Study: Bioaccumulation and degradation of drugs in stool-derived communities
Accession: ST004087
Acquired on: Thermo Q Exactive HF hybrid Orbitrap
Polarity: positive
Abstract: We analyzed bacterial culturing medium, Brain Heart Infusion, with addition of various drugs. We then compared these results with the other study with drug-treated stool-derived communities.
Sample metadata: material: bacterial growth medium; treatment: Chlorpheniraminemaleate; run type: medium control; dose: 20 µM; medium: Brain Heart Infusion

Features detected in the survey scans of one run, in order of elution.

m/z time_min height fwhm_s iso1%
426.2227 3.32 6.6e5 8 43
81.0174 3.34 6.2e5 33 -
118.0653 3.35 2.2e6 3 -
72.0813 3.35 2.1e6 8 -
74.0969 3.35 1.7e6 10 -
242.9826 3.35 3.7e5 17 -
116.0708 3.35 2.2e6 7 -
104.0709 3.35 1.3e6 5 -
60.0449 3.37 1.2e6 6 -
144.0656 3.37 4.7e5 25 -
118.0653 3.38 2.2e6 1 -
100.0760 3.39 1.2e6 4 -
214.0992 3.39 4.3e5 18 -
141.9586 3.39 1.2e6 39 -
107.0705 3.39 9.2e5 22 -
95.0495 3.39 6.8e5 24 -
215.0162 3.39 3.6e5 21 -
113.9639 3.40 3.7e5 37 -
116.0710 3.41 2.1e6 2 -
88.0761 3.41 3.9e5 39 -
126.0551 3.45 4.7e5 40 9
72.0813 3.46 2.2e6 6 -
104.0709 3.46 1.3e6 4 -
100.0760 3.46 1.2e6 9 -
114.0916 3.46 1.2e6 24 -
159.9692 3.46 4.5e5 34 -
60.0449 3.46 1.2e6 3 -
61.0402 3.46 9.6e5 16 -
116.0708 3.47 2.1e6 5 -
74.0969 3.49 1.4e6 5 -
114.0916 3.52 1.2e6 3 -
61.0402 3.53 9.3e5 2 -
72.0813 3.56 2.1e6 6 -
86.0604 3.56 8.5e5 5 -
74.0969 3.56 1.2e6 1 -
104.0709 3.56 1.1e6 8 -
74.0969 3.58 1.2e6 8 -
100.0760 3.58 1.1e6 3 -
118.0656 3.59 1.9e6 2 -
182.9852 3.61 2.7e6 41 -
114.0915 3.62 1.2e6 5 -
86.0604 3.63 7.6e5 7 -
61.0402 3.63 1.1e6 10 -
214.0851 3.65 5.8e5 2 -
537.5355 3.65 4.8e5 10 38
88.1125 3.65 6.9e5 31 -
104.0709 3.66 1.1e6 5 -
72.0813 3.67 2.0e6 4 -
116.0708 3.67 1.9e6 15 -
74.0969 3.67 1.1e6 2 -
114.0915 3.70 1.1e6 3 -
74.0969 3.70 1.1e6 3 -
88.1124 3.70 7.2e5 3 -
60.0449 3.71 1.7e6 2 -
88.1125 3.73 7.5e5 5 -
104.0709 3.75 9.3e5 4 -
102.1280 3.77 1.3e6 21 -
100.0760 3.79 1.0e6 7 -
166.0974 3.79 5.9e5 11 -
